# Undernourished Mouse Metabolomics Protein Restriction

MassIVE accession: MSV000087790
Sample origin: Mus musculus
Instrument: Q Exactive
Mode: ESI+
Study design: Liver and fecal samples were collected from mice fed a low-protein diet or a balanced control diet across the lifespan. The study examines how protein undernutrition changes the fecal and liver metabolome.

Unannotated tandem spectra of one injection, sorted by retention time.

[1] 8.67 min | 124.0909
mass, abundance [%]
58.0820, 5
76.8894, 6
83.0630, 7
97.0789, 6
104.9278, 6
124.0908, 100

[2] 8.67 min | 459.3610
mass, abundance [%]
55.0561, 10
57.0718, 7
67.0564, 9
69.0719, 18
81.0725, 18
83.0879, 9
93.0727, 8
95.0884, 12
97.1040, 7
107.0887, 9
109.1045, 7
119.0885, 6
121.1047, 11
123.1203, 6
133.1053, 5
135.1208, 5
137.1000, 7
149.1006, 20
149.1366, 6
163.1163, 7
165.0959, 100
177.0966, 10
191.1123, 8
199.1174, 8
205.1288, 12
413.3512, 6
441.3451, 17
459.3574, 7

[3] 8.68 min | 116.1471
mass, abundance [%]
60.0464, 2
70.0673, 3
72.0830, 4
74.0986, 49
81.0723, 2
98.0994, 14
100.1153, 2
116.1469, 100

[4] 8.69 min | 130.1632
mass, abundance [%]
57.0718, 10
72.0830, 1
74.0986, 13
78.0010, 5
84.0832, 1
86.0989, 2
87.0067, 20
88.1147, 44
113.9671, 3
130.1629, 100

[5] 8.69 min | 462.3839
mass, abundance [%]
95.0885, 3
109.1044, 6
121.0684, 8
136.0924, 11
137.1002, 12
164.0881, 31
165.0959, 100
166.0998, 4
205.1288, 7
426.3609, 13
444.3726, 51
462.3834, 12

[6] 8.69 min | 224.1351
mass, abundance [%]
56.9442, 21
58.0671, 11
72.9393, 19
73.0672, 6
74.9550, 3
79.0565, 15
90.9501, 4
91.0570, 14
93.0727, 41
96.9406, 7
97.9718, 22
102.9512, 4
113.9671, 100
114.9515, 4
115.1535, 4
118.9458, 4
119.0526, 4
121.0685, 13
131.9784, 21
137.9683, 4
141.9630, 43
155.9797, 18
156.9869, 6
159.9741, 37
165.0595, 26
177.9614, 8
200.9786, 11
224.1348, 65

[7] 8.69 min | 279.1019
mass, abundance [%]
54.9806, 2
67.0563, 4
98.0235, 3
137.9043, 2
149.0277, 32
171.0408, 3
173.0563, 7
201.0524, 31
218.2165, 3
219.0635, 44
279.1015, 100

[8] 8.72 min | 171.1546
mass, abundance [%]
55.0562, 21
59.0623, 5
72.0466, 99
72.0829, 6
83.0880, 34
85.0785, 6
85.9280, 4
89.0736, 90
100.1151, 17
110.0751, 4
111.0951, 6
113.1104, 19
128.1469, 4
154.1384, 10
171.1542, 100

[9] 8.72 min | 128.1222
mass, abundance [%]
59.0623, 7
70.0673, 46
85.0785, 27
86.0626, 3
111.0950, 100
128.1220, 15

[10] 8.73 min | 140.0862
mass, abundance [%]
51.9603, 4
55.0311, 9
58.0671, 100
69.0720, 19
70.0672, 21
72.0828, 8
74.0987, 7
81.0469, 5
83.0628, 39
88.9987, 5
97.0788, 4
104.9014, 4
104.9094, 5
116.9753, 21
122.1029, 4
123.0951, 8

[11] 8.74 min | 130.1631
mass, abundance [%]
55.0562, 3
57.0719, 11
59.0625, 9
70.0672, 4
71.0624, 2
72.0467, 5
72.0830, 35
74.0261, 2
74.0986, 12
78.0013, 4
84.0832, 2
85.0786, 14
86.0987, 1
87.0066, 17
87.0943, 6
88.1147, 41
96.0119, 1
112.0537, 2
113.0743, 11
113.1106, 3
113.9671, 4
130.1630, 100

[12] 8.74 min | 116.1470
mass, abundance [%]
57.0719, 2
60.0465, 2
70.0672, 4
71.0877, 1
72.0829, 3
74.0986, 47
81.0723, 2
98.0994, 17
100.1148, 2
116.1469, 100

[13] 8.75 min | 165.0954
mass, abundance [%]
54.0352, 3
67.0562, 13
109.1045, 14
118.0062, 4
122.0765, 7
137.1001, 30
165.0959, 100

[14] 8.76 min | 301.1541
mass, abundance [%]
65.0406, 13
92.0522, 100
93.0601, 28
95.0520, 6
105.0483, 6
195.0976, 75
301.1534, 8

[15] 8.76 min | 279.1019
mass, abundance [%]
67.0563, 4
81.0723, 7
87.0904, 2
124.0903, 3
144.0141, 3
149.0276, 27
173.0571, 6
178.9797, 2
201.0522, 30
215.2752, 3
219.0635, 44
279.1016, 100

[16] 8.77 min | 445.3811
mass, abundance [%]
55.0561, 4
67.0564, 6
69.0721, 4
81.0723, 6
95.0883, 6
109.1042, 6
137.1004, 10
149.1005, 34
165.0961, 100
427.3683, 5

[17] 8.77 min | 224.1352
mass, abundance [%]
50.9481, 4
56.9441, 24
58.0671, 12
72.9393, 17
79.0565, 14
90.9502, 4
91.0571, 11
93.0727, 44
95.0515, 5
96.9407, 9
97.9717, 19
110.0412, 4
113.9672, 100
114.9517, 7
119.0528, 5
121.0683, 15
131.9781, 23
132.9626, 4
137.9684, 6
141.9631, 55
155.9793, 27
156.9880, 10
159.9741, 54
165.0596, 21
177.9622, 13
200.9776, 28
224.1348, 77

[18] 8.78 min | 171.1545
mass, abundance [%]
55.0562, 24
58.0672, 4
59.0623, 12
70.0672, 6
72.0466, 100
72.0829, 9
83.0881, 28
89.0736, 87
100.0899, 5
100.1150, 5
110.0743, 5
111.0951, 10
113.1108, 34
154.1383, 6
171.1543, 90

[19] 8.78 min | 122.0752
mass, abundance [%]
56.0514, 69
57.0354, 28
89.9081, 15
104.0738, 100
105.0731, 53
122.0749, 75

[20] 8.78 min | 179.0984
mass, abundance [%]
53.0101, 3
95.0633, 11
101.8994, 4
137.0864, 100
141.1663, 5
164.0460, 6
179.0986, 42

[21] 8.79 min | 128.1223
mass, abundance [%]
59.0624, 9
70.0673, 88
85.0786, 25
111.0951, 100
128.1220, 8

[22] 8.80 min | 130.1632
mass, abundance [%]
55.0561, 2
57.0719, 12
59.0624, 8
70.0673, 4
72.0465, 6
72.0829, 41
74.0257, 2
74.0986, 13
78.0011, 6
84.0831, 2
85.0786, 17
86.0989, 3
87.0067, 15
87.0943, 7
88.1147, 39
96.0124, 2
112.0538, 1
113.0745, 12
113.1108, 4
113.9671, 3
130.1630, 100

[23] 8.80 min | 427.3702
mass, abundance [%]
55.0562, 10
57.0719, 7
67.0564, 5
69.0721, 36
71.0877, 3
81.0724, 10
83.0880, 12
95.0884, 8
97.1041, 6
107.0889, 4
109.1046, 5
119.0893, 3
135.0847, 3
137.1004, 10
149.1008, 9
163.1166, 8
165.0961, 100
177.0965, 7
191.1123, 6
203.1125, 6
205.1284, 10
427.3690, 13

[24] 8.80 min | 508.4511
mass, abundance [%]
55.0562, 7
67.0563, 4
69.0721, 15
81.0724, 6
83.0880, 6
95.0883, 4
97.1042, 6
137.1007, 3
137.1369, 3
137.9136, 3
149.1009, 7
163.1169, 4
165.0960, 100
191.1107, 3
205.1283, 8
220.1849, 3
289.2283, 3
389.3164, 12
427.3698, 89
506.7288, 5

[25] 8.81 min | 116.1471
mass, abundance [%]
60.0464, 2
70.0673, 4
71.0878, 2
72.0830, 5
74.0986, 47
81.0723, 3
98.0993, 15
100.1152, 2
116.1469, 100

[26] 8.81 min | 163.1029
mass, abundance [%]
54.0357, 53
81.0472, 51
82.0550, 51
95.0631, 5
97.0791, 5
98.0742, 4
122.0750, 100
123.0829, 44
136.0909, 20
140.0863, 15
163.1027, 62

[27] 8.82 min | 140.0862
mass, abundance [%]
50.9440, 3
55.0309, 17
56.0512, 4
57.9368, 5
58.0671, 100
69.0720, 10
70.0673, 16
72.0827, 9
74.0987, 4
83.0627, 37
88.9172, 4
96.0837, 5
97.0790, 7
98.0742, 9
98.0867, 6
104.9442, 4
116.9756, 24
123.0955, 11

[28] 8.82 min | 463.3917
mass, abundance [%]
55.0562, 14
57.0718, 9
67.0562, 5
69.0720, 42
71.0877, 4
81.0722, 10
83.0880, 15
93.0726, 3
95.0885, 8
97.1041, 7
107.0888, 4
109.1043, 6
111.1203, 3
121.1049, 3
137.1001, 9
149.1007, 12
163.1166, 8
165.0960, 100
175.1167, 4
177.0959, 7
189.0970, 4
191.1126, 7
203.1127, 6
205.1286, 13
427.3692, 35

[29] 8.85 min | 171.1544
mass, abundance [%]
55.0561, 18
71.9480, 3
72.0465, 90
83.0880, 33
89.0737, 83
94.8664, 3
100.1151, 12
102.0441, 4
171.1543, 100

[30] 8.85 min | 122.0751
mass, abundance [%]
56.0513, 30
104.0736, 63
105.0732, 74
122.0760, 100
